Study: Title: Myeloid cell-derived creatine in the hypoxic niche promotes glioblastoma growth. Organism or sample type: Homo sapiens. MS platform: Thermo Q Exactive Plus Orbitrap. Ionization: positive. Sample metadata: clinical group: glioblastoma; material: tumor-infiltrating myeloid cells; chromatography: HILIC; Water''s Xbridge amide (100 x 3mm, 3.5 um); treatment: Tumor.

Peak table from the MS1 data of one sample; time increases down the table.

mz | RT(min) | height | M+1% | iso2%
79.9977 | 9.77 | 1.1e5 | - | -
476.9038 | 9.77 | 1.1e5 | - | -
139.9146 | 9.77 | 1.1e5 | - | -
764.7348 | 9.77 | 1.1e5 | - | -
408.8237 | 9.77 | 1.0e5 | - | -
514.8717 | 9.77 | 9.7e4 | - | -
236.8961 | 9.77 | 9.7e4 | - | -
131.1179 | 9.77 | 9.2e4 | - | -
438.8064 | 9.77 | 8.9e4 | - | -
634.7393 | 9.77 | 8.7e4 | - | -
79.9813 | 9.77 | 8.6e4 | - | -
325.1995 | 9.77 | 8.3e4 | - | -
252.8055 | 9.77 | 7.1e4 | - | -
80.0153 | 9.77 | 6.6e4 | - | -
79.9704 | 9.77 | 6.5e4 | - | -
79.9847 | 9.77 | 6.5e4 | - | -
79.9953 | 9.77 | 6.4e4 | - | -
236.9411 | 9.77 | 5.8e4 | - | -
167.9648 | 9.77 | 5.2e4 | - | -
308.8493 | 9.80 | 4.7e5 | - | -
374.8084 | 9.80 | 4.2e5 | - | -
222.0010 | 9.80 | 3.1e5 | - | -
136.9472 | 9.80 | 2.7e5 | - | -
238.8756 | 9.80 | 2.5e5 | - | -
212.8700 | 9.80 | 2.5e5 | - | -
534.7854 | 9.80 | 1.7e5 | - | -
628.8229 | 9.80 | 1.6e5 | - | -
632.7816 | 9.80 | 1.4e5 | - | -
293.9543 | 9.80 | 1.3e5 | - | -
320.8775 | 9.80 | 1.3e5 | - | -
632.7601 | 9.80 | 1.3e5 | - | -
474.7830 | 9.80 | 9.4e4 | - | -
504.8032 | 9.80 | 8.5e4 | - | -
453.2092 | 9.80 | 8.3e4 | - | -
516.8326 | 9.80 | 7.9e4 | - | -
612.8277 | 9.80 | 7.5e4 | - | -
485.3021 | 9.80 | 7.0e4 | - | -
350.7639 | 9.80 | 6.3e4 | - | -
183.1127 | 9.80 | 5.5e4 | - | -
338.8316 | 9.83 | 3.4e5 | - | -
